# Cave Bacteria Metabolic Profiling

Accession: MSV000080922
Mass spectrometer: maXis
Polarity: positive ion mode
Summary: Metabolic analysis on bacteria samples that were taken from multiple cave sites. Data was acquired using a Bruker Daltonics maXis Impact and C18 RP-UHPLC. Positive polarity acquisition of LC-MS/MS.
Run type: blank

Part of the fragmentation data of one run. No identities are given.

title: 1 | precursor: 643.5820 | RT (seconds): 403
118.9978,15 / 121.0124,81 / 122.0128,19 /
123.0120,20 / 137.0084,100 / 138.0090,29 /
153.0025,92 / 154.0042,18 / 155.0178,12 /
160.0824,11 / 171.0125,62 / 172.0103,21 /
297.2299,16 / 321.2385,39 / 327.2274,55 /
328.2287,26 / 331.8385,11 / 337.1025,13 /
337.2363,10 / 341.2604,11 / 343.2247,28 /
349.2369,19 / 351.2464,12 / 373.2918,17 /
391.3029,90 / 392.3050,31 / 393.3015,17 /
643.5880,48

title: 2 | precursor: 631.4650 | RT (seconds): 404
111.1167,10 / 139.0765,11 / 153.0393,11 /
184.8903,11 / 201.1638,11 / 225.0383,11 /
249.1769,11 / 301.1390,15 / 303.1557,20 /
305.2591,14 / 311.2535,10 / 313.2028,16 /
321.2401,41 / 322.2408,15 / 323.2368,12 /
325.1868,11 / 327.2285,100 / 328.2314,39 /
337.2289,13 / 343.2235,22 / 352.2502,22 /
359.0291,12 / 412.2183,12 / 465.9444,11 /
467.3656,10 / 491.1801,11 / 563.3871,10 /
629.4459,11

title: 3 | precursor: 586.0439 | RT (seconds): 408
91.0563,5 / 96.8962,5 / 119.0803,5 /
184.0154,5 / 212.9175,5 / 214.0647,5 /
248.9753,7 / 257.1272,6 / 289.9412,5 /
290.9235,6 / 311.2625,5 / 327.2290,7 /
333.2049,5 / 352.9497,5 / 393.9669,7 /
395.9660,5 / 431.0571,6 / 455.9868,7 /
475.8689,5 / 475.9892,31 / 494.0052,5 /
495.9960,6 / 510.4847,5 / 558.0140,100 /
559.0134,21 / 560.0203,8 / 584.3658,6 /
586.0430,37

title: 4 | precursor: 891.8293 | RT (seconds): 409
120.9946,4 / 121.0120,3 / 137.0071,3 /
140.1402,3 / 153.0022,3 / 189.0266,3 /
211.0133,3 / 283.2630,3 / 293.2027,3 /
305.2332,4 / 305.2645,4 / 350.2381,3 /
351.2460,10 / 353.2615,3 / 371.2840,3 /
391.3009,6 / 392.3063,3 / 424.4793,3 /
518.3065,3 / 529.2653,5 / 561.3736,3 /
564.2596,3 / 567.4276,3 / 584.7984,3 /
643.5724,3 / 702.3820,4 / 885.3257,3 /
891.8286,100

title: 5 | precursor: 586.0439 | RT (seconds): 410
180.1478,5 / 251.2014,5 / 253.1933,5 /
256.2632,9 / 264.0484,5 / 285.2198,7 /
288.8694,7 / 301.1311,7 / 305.2437,6 /
310.9877,6 / 336.1247,5 / 393.9665,9 /
411.9821,9 / 413.9713,7 / 414.9951,5 /
455.9809,21 / 456.0640,5 / 475.9918,11 /
476.9917,6 / 494.0007,6 / 558.0115,100 /
558.1171,6 / 559.0161,10 / 560.0079,6 /
583.4061,6 / 584.2988,5 / 584.3970,6 /
586.0427,34

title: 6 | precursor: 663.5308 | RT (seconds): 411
121.0132,50 / 137.0060,56 / 155.0173,26 /
171.0120,29 / 289.2670,40 / 305.2529,23 /
332.2504,27 / 335.2462,20 / 337.1871,15 /
337.2284,27 / 351.2486,38 / 383.1352,24 /
391.3056,40 / 392.3061,15 / 439.1998,37 /
440.1983,19 / 495.2588,45 / 496.2648,27 /
551.3268,45 / 552.3220,19 / 607.3860,23 /
608.3889,16 / 617.5237,64 / 618.5314,23 /
622.0252,19 / 643.5900,34 / 661.5095,20 /
663.5262,100

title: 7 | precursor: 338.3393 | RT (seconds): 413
95.0870,31 / 97.1009,37 / 106.0660,38 /
107.0847,33 / 107.0992,42 / 109.0789,38 /
121.0690,42 / 134.0951,100 / 135.0988,37 /
151.0685,30 / 153.1228,33 / 158.1566,33 /
170.1058,32 / 172.1677,35 / 173.1369,40 /
179.1886,37 / 196.9486,32 / 203.1816,70 /
226.1547,44 / 233.1884,32 / 243.2104,33 /
256.2610,34 / 263.2415,33 / 266.1859,69 /
267.1987,75 / 268.2008,50 / 295.1840,34 /
314.2729,33

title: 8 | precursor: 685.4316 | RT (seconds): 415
137.0060,9 / 146.9075,9 / 155.0275,7 /
250.2257,7 / 252.1190,7 / 293.1418,7 /
321.2388,18 / 322.2407,9 / 327.2270,10 /
337.1494,6 / 343.2155,9 / 346.2469,8 /
351.2499,22 / 352.2521,16 / 353.2730,67 /
354.2756,20 / 357.1993,16 / 357.2741,8 /
389.3364,8 / 391.3118,7 / 431.0984,6 /
457.3425,7 / 475.1919,7 / 514.3049,7 /
572.9954,7 / 615.2124,6 / 643.5782,9 /
685.4312,100

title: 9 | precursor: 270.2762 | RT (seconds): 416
102.0925,32 / 119.0478,35 / 119.0847,49 /
124.1659,31 / 131.0838,32 / 132.0928,33 /
135.0795,50 / 135.1198,30 / 143.0842,31 /
145.0970,29 / 147.1140,35 / 155.0811,44 /
156.0811,29 / 158.1516,85 / 163.1119,48 /
169.1051,37 / 174.0999,31 / 175.1249,45 /
175.1469,29 / 177.1650,52 / 197.1356,57 /
201.1619,60 / 213.1613,30 / 228.1509,45 /
239.1511,33 / 256.2578,32 / 258.1958,99 /
270.2780,100

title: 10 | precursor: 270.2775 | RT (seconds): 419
97.0656,15 / 109.0977,13 / 111.0794,15 /
123.0830,22 / 129.0550,13 / 131.0911,17 /
133.0989,18 / 135.0790,28 / 135.1163,20 /
137.0967,23 / 143.0874,13 / 143.1329,16 /
145.0973,37 / 155.0871,14 / 157.1036,15 /
160.0837,17 / 173.1369,25 / 183.1350,13 /
185.0988,14 / 187.1105,18 / 188.1176,26 /
201.1616,35 / 203.1421,25 / 215.1420,37 /
215.1756,17 / 232.1668,13 / 258.1955,68 /
270.2769,100

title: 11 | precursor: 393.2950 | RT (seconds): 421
62.9304,4 / 93.0820,4 / 109.0998,4 /
121.0648,7 / 131.0885,4 / 135.0438,5 /
141.0549,4 / 149.0223,100 / 150.0254,12 /
151.0238,4 / 173.0114,4 / 173.0950,5 /
193.1236,5 / 201.1582,4 / 213.0426,4 /
218.0767,4 / 237.0412,5 / 243.0836,4 /
255.0092,5 / 256.0546,4 / 281.1734,5 /
282.1692,8 / 291.2632,4 / 345.3455,4 /
347.3171,4 / 349.1916,4 / 349.2326,6 /
393.2957,42

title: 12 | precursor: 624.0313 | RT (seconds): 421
477.9870,5 / 540.0040,12 / 558.0140,4 /
622.0285,100
